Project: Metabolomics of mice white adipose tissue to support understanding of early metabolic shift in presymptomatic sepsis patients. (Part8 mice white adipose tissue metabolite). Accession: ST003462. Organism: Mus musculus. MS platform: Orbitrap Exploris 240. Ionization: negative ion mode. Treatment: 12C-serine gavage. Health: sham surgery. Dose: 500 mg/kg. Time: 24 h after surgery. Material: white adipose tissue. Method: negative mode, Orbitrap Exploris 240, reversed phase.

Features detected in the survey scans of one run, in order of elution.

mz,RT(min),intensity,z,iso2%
263.866,1.88,3.9e4,-,-
185.845,1.88,3.8e4,-,-
285.909,1.88,3.3e4,-,-
323.029,1.89,7.6e4,-,-
316.801,1.90,3.2e4,-,-
211.918,1.92,3.7e4,-,-
232.859,1.92,3.2e4,-,-
239.903,1.94,1.3e5,-,-
267.848,1.95,4.2e4,-,-
275.880,1.96,4.6e4,-,-
317.937,1.97,1.0e5,-,-
133.907,1.97,9.1e4,-,-
319.934,1.97,6.0e4,-,-
327.965,1.97,5.7e4,-,-
201.889,1.97,2.9e4,-,-
217.871,1.97,2.8e4,-,-
231.871,1.98,9.0e4,-,-
221.947,1.98,5.5e4,-,-
143.884,2.00,8.9e4,-,-
283.856,2.00,6.7e4,-,-
141.912,2.00,5.3e4,-,-
216.871,2.00,3.9e4,-,-
285.853,2.01,5.0e4,-,-
133.907,2.04,8.0e4,-,-
119.908,2.06,5.6e4,-,-
85.947,2.06,4.7e4,-,-
525.807,2.08,2.9e4,-,-
157.968,2.09,1.3e5,-,-
155.952,2.09,1.2e5,-,-
227.937,2.09,1.1e5,-,-
99.926,2.09,9.8e4,-,-
199.978,2.09,8.4e4,-,-
169.899,2.09,7.5e4,-,-
172.947,2.09,6.6e4,-,-
185.962,2.09,4.0e4,-,-
127.957,2.09,3.8e4,-,-
183.947,2.09,3.7e4,-,-
169.952,2.09,3.2e4,-,-
143.952,2.09,3.1e4,-,-
217.883,2.09,3.0e4,-,-
200.950,2.09,2.7e4,-,-
346.880,2.11,1.3e5,-,-
259.910,2.11,1.1e5,-,-
260.909,2.11,1.0e5,-,-
377.898,2.11,9.2e4,-,-
188.949,2.11,9.2e4,-,-
420.916,2.11,8.9e4,-,-
256.911,2.11,8.8e4,-,-
186.046,2.11,8.5e4,-,-
422.896,2.11,7.4e4,-,-
332.900,2.11,6.7e4,-,-
261.910,2.11,6.7e4,-,-
187.978,2.11,6.7e4,-,-
264.912,2.11,6.4e4,-,-
179.928,2.11,6.3e4,-,-
189.957,2.11,6.3e4,-,-
229.952,2.11,6.3e4,-,-
225.915,2.11,6.3e4,-,-
144.959,2.11,6.2e4,-,-
367.869,2.11,6.1e4,-,-
229.972,2.11,5.9e4,-,-
537.809,2.11,5.6e4,1,-
258.909,2.11,5.4e4,-,-
268.978,2.11,5.0e4,-,-
232.976,2.11,4.8e4,-,-
115.021,2.11,4.5e4,-,-
186.923,2.11,4.5e4,-,-
392.886,2.11,3.9e4,-,-
410.888,2.11,3.9e4,-,-
180.917,2.11,3.8e4,-,-
204.993,2.11,3.6e4,-,-
175.942,2.11,3.4e4,-,-
273.901,2.11,3.3e4,-,-
267.944,2.11,3.2e4,-,-
196.957,2.11,3.2e4,-,-
342.887,2.11,3.1e4,-,-
535.831,2.11,2.9e4,-,-
336.879,2.11,2.9e4,-,-
324.851,2.11,2.9e4,-,-
334.880,2.12,8.3e4,-,-
379.877,2.12,7.6e4,-,-
369.848,2.12,5.3e4,-,-
412.867,2.12,4.5e4,-,-
381.878,2.13,3.9e4,-,-
350.875,2.13,2.8e4,-,-
102.934,2.17,7.0e4,-,-
101.934,2.17,5.7e4,-,-
134.895,2.17,5.3e4,-,-
147.947,2.17,3.6e4,-,-
203.844,2.22,4.2e4,-,-
85.947,2.23,8.9e4,-,-
210.879,2.23,5.5e4,-,-
315.864,2.23,4.6e4,-,-
115.921,2.23,3.7e4,-,-
177.845,2.23,3.5e4,-,-
197.808,2.25,1.2e5,-,-
195.811,2.25,8.7e4,-,-
165.844,2.25,8.5e4,-,-
199.805,2.25,5.2e4,-,-
200.851,2.25,2.9e4,-,-
102.934,2.27,7.3e4,-,-
218.867,2.27,2.6e4,-,-
159.860,2.33,3.9e4,-,-
128.871,2.33,2.6e4,-,-
119.907,2.36,1.1e5,-,-
157.863,2.36,5.7e4,-,-
101.934,2.36,5.0e4,-,-
230.843,2.38,5.0e4,-,-
191.867,2.38,3.1e4,-,-
121.904,2.38,2.7e4,-,-
173.926,2.40,1.3e5,-,-
213.873,2.40,1.3e5,-,-
293.885,2.40,1.1e5,-,-
123.878,2.40,1.0e5,-,-
228.846,2.40,7.1e4,-,-
102.934,2.40,7.0e4,-,-
242.887,2.40,6.9e4,-,-
283.856,2.40,6.5e4,-,-
145.881,2.40,6.5e4,-,-
155.910,2.40,5.4e4,-,-
163.897,2.40,4.3e4,-,-
179.842,2.40,4.1e4,-,-
295.882,2.40,3.6e4,-,-
232.859,2.40,3.1e4,-,-
255.861,2.40,2.8e4,-,-
158.939,2.40,2.7e4,-,-
285.853,2.41,4.7e4,-,-
211.831,2.41,2.9e4,-,-
231.871,2.48,7.8e4,-,-
267.848,2.48,3.3e4,-,-
221.842,2.49,1.3e5,-,-
265.851,2.49,5.2e4,-,-
216.870,2.49,4.2e4,-,-
111.020,2.49,4.1e4,-,-
102.933,2.54,6.7e4,-,-
102.934,2.60,7.5e4,-,-
267.887,2.62,3.3e4,-,-
262.929,2.63,4.4e4,-,-
252.900,2.63,3.4e4,-,-
272.958,2.63,3.1e4,-,-
128.035,2.64,5.3e4,-,-
133.907,2.65,1.2e5,-,-
145.941,2.68,5.5e4,-,-
461.795,2.68,4.2e4,-,-
216.870,2.68,3.4e4,-,-
455.787,2.70,4.1e4,1,-
208.935,2.71,2.9e4,-,-
102.934,2.73,8.1e4,-,-
163.897,2.73,3.4e4,-,-
484.790,2.76,4.0e4,-,-
161.926,2.80,3.6e4,-,-
195.907,2.81,4.0e4,-,-
275.919,2.83,8.8e4,-,-
352.854,2.83,7.7e4,-,-
220.909,2.83,6.5e4,-,-
463.794,2.83,5.3e4,-,-
171.879,2.83,5.2e4,-,-
115.921,2.83,3.3e4,-,-
130.936,2.83,3.1e4,-,-
216.870,2.86,3.9e4,-,-
102.934,2.89,8.1e4,-,-
133.907,2.93,1.0e5,-,-
141.912,2.93,5.8e4,-,-
656.715,2.97,1.2e5,-,-
145.941,2.97,6.1e4,-,-
125.899,3.00,5.8e4,-,-
482.790,3.00,4.1e4,-,-
210.884,3.00,2.9e4,-,-
469.781,3.01,2.7e4,-,-
498.785,3.02,6.3e4,-,-
309.856,3.02,5.5e4,-,-
117.929,3.02,3.3e4,-,-
217.871,3.02,3.1e4,-,-
248.904,3.04,9.3e4,-,-
218.868,3.04,3.4e4,-,-
133.907,3.06,9.8e4,-,-
303.913,3.09,8.9e4,-,-
226.900,3.09,8.1e4,-,-
143.884,3.10,1.0e5,-,-
119.907,3.10,6.2e4,-,-
216.872,3.10,3.7e4,-,-
101.934,3.10,2.9e4,-,-
102.934,3.11,7.5e4,-,-
104.929,3.11,3.9e4,-,-
133.907,3.14,1.0e5,-,-
115.921,3.14,3.0e4,-,-
133.907,3.20,1.1e5,-,-
103.920,3.20,5.5e4,-,-
342.825,3.21,3.1e4,-,-
265.890,3.26,1.0e5,-,-
252.916,3.26,8.3e4,-,-
133.907,3.27,1.1e5,-,-
119.908,3.30,5.5e4,-,-
297.827,3.32,3.1e4,-,-
102.934,3.36,8.3e4,-,-
133.907,3.38,1.1e5,-,-
240.872,3.38,5.0e4,-,-
216.870,3.41,3.4e4,-,-
133.907,3.46,1.1e5,-,-
145.941,3.47,4.8e4,-,-
556.720,3.48,3.0e4,-,-
208.935,3.54,3.0e4,-,-
500.785,3.59,5.1e4,-,-
119.908,3.61,4.4e4,-,-
173.876,3.61,3.7e4,-,-
611.718,3.66,4.6e4,-,-
455.758,3.68,3.4e4,-,-
169.907,3.69,7.0e4,-,-
646.687,3.73,3.2e4,-,-
554.720,3.73,3.1e4,-,-
657.717,3.74,3.6e4,-,-
205.936,3.77,5.1e4,-,-
165.005,3.78,8.8e4,-,-
102.934,3.78,8.2e4,-,-
257.857,3.78,3.2e4,-,-
119.908,3.79,5.4e4,-,-
126.874,3.79,4.5e4,-,-
261.851,3.79,2.9e4,-,-
453.786,3.84,7.8e4,-,-
133.907,3.88,1.0e5,-,-
119.908,3.88,4.5e4,-,-
216.872,3.88,3.3e4,-,-
224.921,3.88,3.0e4,-,-
218.868,3.88,2.6e4,-,-
163.897,3.89,2.8e4,-,-
217.871,3.89,2.7e4,-,-
654.720,3.91,3.9e4,-,-
93.909,3.92,3.6e4,-,-
117.936,3.99,4.7e4,-,-
274.859,4.00,8.2e4,-,-
188.941,4.00,7.4e4,-,-
158.908,4.00,6.2e4,-,-
300.992,4.00,6.0e4,-,-
302.989,4.00,5.4e4,-,-
175.942,4.00,4.3e4,-,-
185.947,4.00,3.4e4,-,-
751.867,4.00,2.9e4,-,-
265.015,4.02,1.2e5,-,-
343.031,4.02,6.9e4,-,-
302.063,4.02,6.8e4,-,-
103.920,4.02,6.4e4,-,-
397.215,4.02,4.9e4,-,-
398.006,4.02,4.2e4,-,-
548.939,4.02,3.7e4,-,-
106.944,4.02,3.6e4,-,-
327.084,4.02,3.5e4,-,-
589.942,4.02,3.4e4,-,-
309.070,4.02,3.1e4,-,-
143.952,4.02,3.1e4,-,-
203.889,4.02,3.1e4,-,-
242.091,4.02,3.0e4,-,-
292.034,4.02,2.9e4,-,-
288.021,4.02,2.8e4,-,-
378.229,4.03,1.3e5,-,-
349.868,4.03,1.1e5,1,-
475.376,4.03,1.1e5,-,-
432.011,4.03,9.5e4,-,-
424.235,4.03,9.4e4,-,-
298.050,4.03,8.9e4,-,-
266.023,4.03,8.9e4,-,-
267.012,4.03,7.1e4,-,-
702.096,4.03,6.9e4,1,-
403.008,4.03,6.8e4,1,-
416.201,4.03,6.7e4,-,-
268.020,4.03,5.5e4,-,-
87.925,4.03,5.2e4,-,-
344.039,4.03,5.1e4,-,-
397.277,4.03,5.0e4,-,-
326.206,4.03,5.0e4,-,-
589.370,4.03,4.9e4,-,-
484.189,4.03,4.9e4,-,-
369.189,4.03,4.7e4,-,-
230.047,4.03,4.6e4,-,-
140.150,4.03,4.6e4,-,-
527.163,4.03,4.5e4,-,-
543.157,4.03,4.5e4,-,-
393.202,4.03,4.4e4,-,-
303.071,4.03,4.4e4,-,-
92.920,4.03,4.1e4,-,-
233.051,4.03,4.0e4,-,-
383.233,4.03,3.9e4,-,-
299.058,4.03,3.9e4,-,-
256.119,4.03,3.6e4,-,-
443.220,4.03,3.5e4,-,-
335.055,4.03,3.3e4,-,-
434.011,4.03,3.1e4,-,-
506.168,4.03,3.0e4,-,-
638.310,4.03,3.0e4,-,-
289.029,4.03,2.9e4,-,-
283.077,4.04,1.2e5,-,-
520.376,4.04,1.2e5,-,-
335.229,4.04,8.3e4,-,-
240.076,4.04,7.6e4,-,-
339.838,4.04,5.7e4,-,-
189.858,4.04,5.6e4,-,-
474.370,4.04,4.0e4,-,-
447.205,4.04,3.9e4,-,-
377.223,4.04,3.9e4,-,-
157.931,4.04,3.5e4,-,-
302.875,4.04,2.7e4,-,-
493.211,4.05,9.2e4,-,-
378.212,4.05,9.0e4,-,-
164.836,4.05,8.5e4,-,-
274.038,4.05,6.7e4,-,-
424.217,4.05,5.0e4,-,-
229.937,4.05,4.8e4,-,-
330.072,4.05,4.6e4,-,-
273.049,4.05,4.0e4,-,-
89.941,4.05,3.0e4,-,-
604.950,4.05,2.8e4,-,-
399.065,4.06,1.2e5,-,-
343.995,4.06,8.7e4,1,-
146.931,4.06,5.7e4,-,-
283.060,4.06,5.5e4,-,-
213.918,4.06,5.1e4,-,-
352.054,4.06,3.7e4,-,-
320.864,4.06,3.6e4,-,-
443.004,4.06,3.5e4,-,-
398.059,4.06,2.8e4,-,-
189.871,4.11,1.1e5,-,-
85.947,4.11,8.1e4,-,-
143.884,4.11,7.8e4,-,-
169.907,4.11,6.9e4,-,-
119.907,4.11,6.8e4,-,-
210.879,4.11,5.2e4,-,-
171.879,4.11,4.5e4,-,-
101.934,4.11,4.3e4,-,-
115.921,4.11,4.2e4,-,-
99.926,4.11,3.8e4,-,-
130.936,4.11,3.4e4,-,-
267.887,4.11,3.1e4,-,-
151.897,4.12,3.7e4,-,-
155.910,4.15,5.5e4,-,-
133.907,4.16,1.2e5,-,-
461.795,4.16,4.2e4,1,-
469.782,4.16,3.2e4,-,-
509.797,4.16,3.0e4,-,-
656.715,4.17,1.4e5,1,-
315.864,4.17,3.4e4,-,-
342.824,4.17,3.3e4,-,-
539.788,4.17,2.7e4,-,-
465.787,4.18,1.4e5,-,-
91.912,4.18,9.4e4,-,-
362.875,4.18,7.3e4,-,-
160.893,4.18,6.3e4,-,-
159.894,4.18,6.3e4,-,-
309.856,4.18,4.7e4,-,-
654.720,4.18,4.0e4,-,-
190.888,4.18,3.9e4,-,-
455.758,4.18,3.6e4,-,-
88.933,4.18,3.0e4,-,-
303.913,4.19,1.3e5,-,-
252.916,4.19,1.2e5,-,-
275.919,4.19,9.4e4,-,-
352.854,4.19,9.3e4,-,-
500.785,4.19,6.0e4,-,-
463.793,4.19,5.4e4,-,-
158.893,4.19,4.1e4,-,-
164.895,4.19,4.1e4,-,-
646.686,4.19,3.1e4,-,-
188.888,4.19,2.9e4,-,-
159.860,4.19,2.8e4,-,-
248.904,4.21,1.1e5,-,-
220.909,4.21,5.8e4,-,-
195.907,4.21,3.2e4,-,-
162.893,4.22,1.0e5,-,-
453.786,4.22,8.3e4,-,-
102.934,4.22,8.3e4,-,-
98.907,4.22,5.3e4,-,-
496.790,4.23,5.9e4,-,-
156.895,4.23,5.6e4,-,-
263.866,4.23,5.0e4,-,-
466.792,4.23,4.6e4,-,-
498.785,4.24,6.9e4,-,-
455.787,4.24,4.7e4,-,-
157.863,4.25,4.1e4,-,-
161.894,4.25,4.0e4,-,-
234.928,4.28,5.9e4,-,-
255.936,4.28,3.2e4,-,-
232.930,4.29,1.1e5,-,-
117.019,4.31,4.2e4,-,-
216.870,4.31,3.5e4,-,-
265.890,4.36,9.0e4,-,-
285.853,4.36,6.2e4,-,-
119.908,4.36,5.0e4,-,-
253.965,4.36,4.4e4,-,-
244.884,4.36,2.8e4,-,-
128.871,4.36,2.7e4,-,-
247.962,4.51,9.6e4,-,-
229.902,4.51,9.5e4,-,-
103.040,4.51,7.4e4,-,-
239.931,4.51,4.7e4,-,-
193.944,4.51,3.3e4,-,-
191.020,4.52,4.8e4,-,-
212.882,4.52,4.2e4,-,-
210.885,4.53,5.0e4,-,-
248.925,4.56,1.3e5,-,-
296.956,4.56,5.5e4,-,-
250.922,4.57,1.1e5,-,-
281.036,4.61,1.0e5,-,-
